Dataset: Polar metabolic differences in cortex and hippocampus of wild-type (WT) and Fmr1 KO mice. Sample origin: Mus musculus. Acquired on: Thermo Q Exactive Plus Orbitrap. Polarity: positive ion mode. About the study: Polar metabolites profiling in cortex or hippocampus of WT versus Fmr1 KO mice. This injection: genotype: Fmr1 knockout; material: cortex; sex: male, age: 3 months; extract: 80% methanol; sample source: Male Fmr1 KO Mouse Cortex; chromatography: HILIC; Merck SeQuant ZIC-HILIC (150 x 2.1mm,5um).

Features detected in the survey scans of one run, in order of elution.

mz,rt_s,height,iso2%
781.811,388,1.1e5,-
417.376,388,1.0e5,-
245.077,388,5.7e4,-
652.126,389,2.8e5,-
288.203,389,2.4e5,-
168.066,389,1.7e5,-
134.118,389,7.6e4,-
217.068,391,5.1e5,-
246.095,391,4.9e5,-
267.059,391,4.9e5,-
310.176,391,2.1e5,-
260.197,391,2.1e5,-
778.218,391,1.5e5,-
714.185,391,1.3e5,-
679.925,391,1.3e5,-
110.072,391,7.7e4,-
85.085,391,6.7e4,-
115.123,392,5.2e5,-
129.102,392,3.2e5,-
194.085,392,3.2e5,-
279.093,392,2.9e5,-
137.107,392,2.7e5,-
172.112,392,2.4e5,-
176.128,392,2.4e5,-
87.092,392,2.2e5,-
159.100,392,2.1e5,-
830.031,392,2.1e5,-
114.128,392,1.9e5,-
183.186,392,1.9e5,-
109.076,392,1.8e5,-
115.087,392,1.7e5,-
143.118,392,1.7e5,-
710.831,392,1.6e5,-
94.066,392,1.4e5,-
654.300,392,1.2e5,-
168.069,392,1.2e5,-
125.108,392,1.1e5,-
710.967,392,1.1e5,-
144.102,392,1.1e5,-
651.763,392,6.9e4,-
